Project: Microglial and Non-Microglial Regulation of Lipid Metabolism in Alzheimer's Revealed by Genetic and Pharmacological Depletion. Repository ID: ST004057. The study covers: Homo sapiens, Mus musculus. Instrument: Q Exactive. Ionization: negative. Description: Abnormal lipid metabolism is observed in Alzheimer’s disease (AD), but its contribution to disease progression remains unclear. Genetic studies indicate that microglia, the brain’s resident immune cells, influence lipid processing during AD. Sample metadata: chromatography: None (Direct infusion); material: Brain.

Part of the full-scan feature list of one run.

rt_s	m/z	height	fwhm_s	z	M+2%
106	780.513	2.9e5	6	-	-
107	833.514	1.1e5	13	-	-
109	746.556	1.1e5	7	-	-
112	717.523	2.8e5	24	-	-
112	776.546	2.5e5	17	-	-
113	798.555	4.7e5	10	-	-
113	872.633	1.1e5	21	-	-
113	807.568	1.2e5	4	-	-
114	780.513	2.5e5	12	-	-
114	643.444	1.2e5	5	-	-
114	790.592	1.2e5	19	-	-
114	659.516	1.1e5	20	-	-
114	781.556	1.0e5	21	-	-
115	774.481	2.5e5	42	-	-
115	851.634	2.1e5	23	-	-
115	823.559	2.1e5	13	-	-
115	792.933	2.0e5	11	-	-
115	753.500	1.9e5	20	-	-
115	958.916	1.3e5	8	-	-
115	770.932	1.3e5	9	-	-
115	781.473	1.2e5	20	-	-
115	604.948	1.1e5	17	-	-
115	836.615	1.2e6	41	-	-
115	786.523	9.4e5	42	1	-
115	772.524	7.1e5	41	-	-
115	778.556	6.2e5	23	-	-
115	842.542	5.8e5	41	1	-
115	821.562	5.3e5	42	-	-
115	748.522	5.1e5	42	-	-
115	727.544	4.0e5	41	-	-
115	837.637	3.4e5	21	-	-
115	781.531	2.8e5	17	-	-
115	800.496	2.6e5	40	-	-
115	812.533	2.5e5	10	1	-
115	756.587	2.5e5	22	-	-
115	892.641	2.4e5	16	-	-
115	825.498	2.3e5	16	-	-
115	806.565	1.8e5	15	-	-
115	720.936	1.7e5	13	-	-
115	759.489	1.5e5	20	-	-
115	823.523	1.4e5	8	-	-
115	737.393	1.4e5	13	-	-
115	829.487	1.2e5	13	-	-
115	681.440	1.2e5	24	-	-
115	792.564	1.2e5	39	-	-
115	718.536	1.1e5	4	-	-
115	681.500	1.1e5	37	-	-
115	881.536	9.9e4	18	-	-
115	856.533	9.9e4	12	-	-
116	866.542	3.3e5	42	-	-
116	986.912	2.8e5	14	1	-
116	876.932	1.8e5	12	-	-
116	780.552	1.7e5	15	-	-
116	675.938	1.6e5	9	-	-
116	844.602	1.6e5	22	-	-
116	718.526	1.3e5	8	-	-
116	800.562	1.1e5	17	-	-
116	655.504	1.0e5	17	-	-
116	902.517	9.8e4	5	-	-
116	846.498	1.3e5	10	-	-
116	921.846	9.9e4	7	-	-
117	765.536	1.6e5	9	-	-
117	760.944	9.8e4	21	-	-
118	920.921	4.0e5	20	1	-
118	817.574	2.0e5	21	-	-
118	709.940	1.6e5	18	1	-
118	976.925	1.5e5	8	-	-
118	819.546	1.3e5	19	-	-
118	887.843	1.2e5	13	-	-
118	858.654	9.8e4	12	-	-
118	792.542	6.6e5	41	1	-
118	804.507	5.8e5	41	-	-
118	847.658	5.6e5	18	-	-
118	798.555	5.4e5	25	-	-
118	848.492	4.4e5	8	1	-
118	738.503	4.3e5	41	-	-
118	629.488	3.7e5	21	-	-
118	776.555	3.5e5	16	-	-
118	766.392	3.4e5	12	-	-
118	729.559	3.3e5	16	-	-
118	850.632	2.9e5	24	-	-
118	679.503	2.9e5	12	-	-
118	743.539	2.8e5	22	-	-
118	812.513	2.4e5	41	-	-
118	763.565	2.4e5	41	-	-
118	868.946	2.2e5	10	-	-
118	855.500	2.0e5	12	-	-
118	892.613	1.9e5	7	-	-
118	902.598	1.8e5	9	-	-
118	867.545	1.7e5	10	-	-
118	838.626	1.7e5	17	-	-
118	820.621	1.4e5	13	-	-
118	876.665	1.3e5	19	-	-
118	782.563	1.3e5	19	-	-
118	746.428	1.2e5	10	-	-
118	532.296	1.2e5	31	-	-
118	790.416	1.1e5	10	-	-
118	921.612	1.1e5	4	-	-
118	894.573	1.1e5	16	-	-
118	861.545	1.1e5	7	-	-
118	820.602	1.0e5	9	-	-
119	852.501	6.4e5	15	-	-
119	892.483	4.7e5	10	-	-
119	826.487	4.5e5	10	-	-
119	780.527	4.0e5	9	-	-
119	765.524	3.4e5	41	-	-
119	736.390	3.3e5	8	-	-
119	737.505	2.0e5	38	-	-
119	842.622	1.8e5	13	1	-
119	764.555	1.8e5	41	-	-
119	878.493	1.7e5	4	-	-
119	684.583	1.5e5	15	-	-
119	880.607	1.3e5	8	-	-
119	768.455	1.3e5	19	-	-
119	704.941	1.2e5	9	-	-
119	785.486	1.2e5	17	-	-
119	588.952	1.2e5	19	-	-
119	738.387	1.1e5	10	-	-
119	737.486	1.9e5	41	-	-
119	832.510	1.7e5	23	-	-
119	759.937	1.4e5	9	-	-
119	842.586	1.3e5	30	-	-
120	702.541	1.0e5	41	-	-
123	683.590	2.6e5	18	-	-
123	767.516	2.9e5	22	-	-
123	807.590	2.6e5	22	-	-
123	780.564	2.2e5	15	-	-
123	793.553	1.8e5	5	-	-
123	709.454	1.7e5	5	-	-
123	794.598	1.6e5	17	1	-
123	864.565	1.5e5	17	1	-
123	500.275	1.5e5	41	-	-
123	809.588	1.1e5	18	-	-
124	837.619	7.5e5	41	-	-
124	749.528	3.2e5	41	-	-
124	818.543	2.5e5	20	-	-
124	795.530	1.3e5	15	-	-
124	632.508	1.3e5	15	-	-
124	830.623	1.2e5	2	-	-
124	902.517	1.2e5	3	-	-
124	726.452	1.1e5	4	-	-
130	712.436	2.0e5	18	-	-
130	826.935	1.9e5	17	-	-
130	528.306	1.5e5	19	-	-
130	806.586	5.9e5	17	-	-
130	778.571	4.6e5	41	1	-
130	842.524	4.0e5	16	-	-
130	839.559	4.0e5	41	-	-
130	787.526	3.8e5	23	-	-
130	821.541	3.1e5	41	-	-
130	758.485	2.9e5	41	-	-
130	863.561	2.8e5	37	-	-
130	849.656	2.4e5	8	-	-
130	525.278	1.8e5	19	-	-
130	793.556	1.8e5	9	-	-
130	661.531	1.7e5	17	-	-
130	876.526	1.6e5	8	-	-
130	726.942	1.4e5	4	-	-
130	752.555	1.3e5	5	-	-
130	801.481	1.1e5	41	-	-
130	734.530	1.0e5	17	-	-
131	763.506	7.0e5	41	-	-
131	744.551	5.9e5	19	1	-
131	744.431	4.6e5	18	-	-
131	854.497	3.6e5	17	-	-
131	763.548	3.3e5	41	-	-
131	776.546	2.6e5	18	-	-
131	768.389	2.4e5	14	1	-
131	882.526	2.2e5	7	-	-
131	816.608	2.2e5	17	-	-
131	784.483	2.1e5	10	-	-
131	880.532	2.1e5	17	-	-
131	763.521	2.0e5	17	-	-
131	892.577	1.7e5	16	-	-
131	872.589	1.3e5	6	-	-
131	858.923	1.2e5	9	-	-
131	872.516	1.2e5	34	-	-
131	831.522	1.1e5	14	-	-
131	654.556	1.1e5	18	-	-
131	904.926	1.0e5	8	-	-
131	620.942	1.0e5	13	-	-
131	655.504	1.0e5	17	-	-
131	847.559	3.1e5	18	-	-
131	819.627	2.9e5	19	-	-
131	863.634	2.8e5	41	-	-
131	754.571	2.8e5	35	-	-
131	780.469	1.5e5	12	-	-
131	509.373	1.5e5	16	-	-
131	604.948	1.2e5	15	-	-
131	814.719	1.2e5	39	-	-
131	893.617	1.1e5	35	-	-
131	809.933	1.1e5	9	-	-
131	689.482	1.0e5	7	-	-
132	775.484	1.3e5	16	-	-
132	925.921	1.5e5	19	-	-
132	730.562	1.2e5	18	-	-
132	581.431	1.2e5	17	-	-
133	840.562	1.2e5	20	-	-
133	808.927	1.2e5	32	-	-
134	921.845	1.2e5	23	-	-
134	725.934	1.6e5	7	-	-
134	760.944	1.2e5	17	-	-
136	718.535	9.9e4	7	-	-
136	781.473	9.9e4	17	-	-
137	798.555	4.4e5	3	-	-
138	740.497	1.6e5	40	-	-
138	752.547	1.5e5	40	-	-
138	790.416	9.9e4	4	-	-
140	859.520	1.7e5	41	-	-
141	798.556	4.5e5	6	-	-
141	870.553	2.6e5	18	-	-
141	795.566	1.8e5	10	-	-
141	533.234	1.1e5	8	-	-
141	775.931	1.7e5	5	-	-
141	546.311	1.3e5	18	-	-
143	620.942	1.3e5	4	-	-
143	970.916	1.3e5	4	-	-
143	531.302	1.1e5	4	-	-
144	821.625	1.5e5	18	-	-
144	808.545	1.1e5	4	-	-
148	787.526	3.4e5	7	-	-
148	810.940	1.1e5	12	-	-
148	760.483	1.1e5	18	-	-
148	858.654	1.1e5	18	-	-
148	877.528	1.0e5	3	-	-
149	659.517	1.2e5	12	-	-
150	850.489	1.3e5	26	-	-
150	718.526	1.3e5	4	-	-
150	921.845	1.1e5	29	-	-
151	903.601	1.0e5	29	-	-
152	804.934	1.1e5	17	-	-
152	973.779	9.8e4	8	-	-
153	626.525	1.1e5	12	-	-
153	656.572	1.1e5	17	-	-
153	783.528	1.1e5	4	-	-
154	798.555	5.0e5	66	-	-
154	787.526	3.9e5	6	-	-
154	843.627	1.4e5	64	-	-
155	878.519	1.1e5	12	-	-
155	736.390	2.9e5	62	-	-
155	820.462	1.3e5	60	-	-
155	970.916	9.8e4	14	-	-
157	654.556	9.9e4	16	-	-
158	925.921	1.1e5	3	-	-
158	768.389	2.3e5	62	-	-
158	765.536	1.7e5	44	-	-
158	958.916	1.4e5	7	-	-
159	854.496	3.5e5	49	-	-
159	893.617	1.1e5	24	-	-
159	641.525	1.0e5	13	-	-
159	776.549	3.2e5	31	-	-
160	846.498	9.8e4	9	-	-
161	898.505	1.1e5	17	-	-
162	748.522	5.2e5	8	-	-
162	752.556	1.3e5	36	-	-
162	800.562	1.0e5	72	-	-
162	787.526	4.3e5	10	-	-
162	822.558	2.4e5	49	-	-
162	590.497	1.1e5	20	-	-
162	608.949	1.0e5	9	-	-
163	754.493	1.5e5	34	-	-
164	910.934	1.1e5	28	-	-
164	759.936	1.1e5	14	-	-
164	718.531	1.1e5	20	-	-
165	848.493	3.7e5	60	-	-
165	588.953	1.0e5	14	-	-
165	793.555	1.5e5	14	-	-
165	892.577	1.4e5	64	-	-
165	834.574	1.2e5	31	-	-
165	801.481	1.1e5	10	-	-
166	827.491	1.9e5	32	-	-
166	831.521	1.1e5	43	-	-
166	780.513	2.7e5	21	-	-
166	795.530	2.0e5	46	-	-
167	760.483	1.2e5	26	-	-
167	780.469	1.1e5	66	-	-
167	853.504	3.0e5	63	-	-
167	848.650	2.5e5	44	-	-
167	855.500	2.1e5	32	-	-
167	809.588	1.4e5	24	-	-
167	970.916	1.4e5	16	-	-
167	894.573	1.2e5	49	-	-
167	577.260	1.0e5	9	-	-
168	754.512	1.1e5	28	-	-
169	781.473	1.1e5	24	-	-
169	892.529	1.0e5	7	-	-
169	718.533	1.2e5	7	-	-
170	632.445	1.0e5	31	-	-
170	808.558	1.6e5	69	-	-
170	858.654	1.0e5	19	-	-
171	881.536	1.1e5	27	-	-
171	506.322	1.1e5	13	-	-
174	839.635	1.8e5	14	-	-
174	659.516	1.1e5	15	-	-
174	726.453	1.1e5	74	-	-
174	769.392	1.1e5	19	-	-
175	846.498	1.3e5	27	-	-
176	792.564	1.4e5	37	-	-
177	748.522	5.9e5	24	-	-
177	654.556	1.1e5	10	-	-
177	760.413	1.0e5	30	-	-
177	918.830	1.0e5	18	-	-
178	942.922	1.9e5	27	-	-
178	643.444	1.0e5	30	-	-
180	688.946	1.2e5	28	-	-
180	604.948	1.0e5	26	-	-
180	590.497	1.0e5	13	-	-
181	893.486	2.2e5	64	-	-
181	781.556	1.1e5	9	-	-
183	689.482	1.1e5	30	-	-
183	874.603	1.0e5	15	-	-
184	893.617	1.3e5	41	-	-
184	718.533	1.2e5	34	-	-
184	838.536	9.9e4	15	-	-
184	662.535	9.8e4	41	-	-
184	793.554	1.4e5	24	-	-
184	851.609	1.1e5	32	-	-
184	702.541	1.1e5	51	-	-
184	892.529	9.9e4	4	-	-
185	785.486	1.1e5	50	-	-
185	808.927	1.5e5	14	-	-
185	814.719	1.2e5	38	-	-
185	801.481	1.2e5	46	-	-
185	560.452	1.0e5	9	-	-
186	626.525	1.2e5	69	-	-
186	787.526	4.6e5	34	-	-
186	806.565	2.0e5	5	-	-
186	781.511	1.4e5	17	-	-
187	776.495	1.1e5	20	-	-
187	610.448	1.0e5	22	-	-
188	838.624	1.9e5	51	-	-
190	748.522	5.5e5	20	-	-
192	765.537	1.1e5	3	-	-
196	849.496	1.9e5	62	-	-
196	970.916	1.1e5	13	-	-
197	795.530	1.6e5	17	-	-
197	793.553	1.4e5	15	-	-
197	752.555	1.5e5	35	-	-
198	730.562	1.2e5	13	-	-
198	850.510	1.0e5	7	-	-
199	577.260	1.2e5	31	-	-
199	820.602	1.1e5	27	-	-
199	776.495	9.9e4	25	-	-
200	715.564	1.2e5	13	-	-
200	780.513	3.6e5	28	-	-
200	765.536	1.3e5	17	-	-
201	872.516	1.2e5	76	-	-
201	752.547	1.6e5	80	-	-
201	641.524	1.0e5	31	-	-
203	822.558	2.1e5	24	-	-
203	858.654	1.1e5	19	-	-
203	654.556	9.9e4	13	-	-
204	818.579	9.9e4	12	-	-
205	590.497	1.0e5	9	-	-
205	718.525	1.1e5	5	-	-
205	758.931	1.0e5	19	-	-
205	808.544	9.9e4	7	-	-
206	812.537	2.0e5	5	-	-
206	859.621	1.3e5	65	-	-
208	793.554	1.4e5	9	-	-
212	798.555	4.3e5	4	-	-
216	872.634	1.1e5	88	-	-
216	593.447	1.2e5	5	-	-
216	575.944	1.2e5	24	-	-
217	798.555	5.5e5	14	-	-
218	748.521	4.8e5	13	-	-
218	710.947	1.1e5	8	-	-
218	975.917	1.1e5	10	-	-
218	746.557	1.1e5	11	-	-
218	718.531	1.0e5	7	-	-
219	838.628	1.5e5	13	-	-
219	861.545	1.3e5	69	-	-
219	656.572	1.1e5	4	-	-
219	610.448	1.0e5	24	-	-
219	808.558	1.5e5	17	-	-
219	780.552	1.3e5	21	-	-
219	846.499	1.1e5	6	-	-
220	534.952	1.1e5	4	-	-
220	693.442	1.2e5	7	-	-
220	689.482	1.0e5	31	-	-
221	795.530	1.4e5	14	-	-
221	793.554	1.0e5	19	-	-
221	797.529	1.0e5	7	-	-
222	748.521	4.6e5	17	-	-
224	758.931	1.2e5	6	-	-
226	775.931	2.0e5	26	-	-
228	701.509	1.1e5	19	-	-
228	736.437	1.0e5	15	-	-
232	798.555	4.1e5	8	-	-
232	746.428	1.1e5	24	-	-
233	809.933	1.2e5	7	-	-
233	758.930	1.0e5	3	-	-
233	823.523	1.0e5	32	-	-
235	534.952	1.1e5	8	-	-
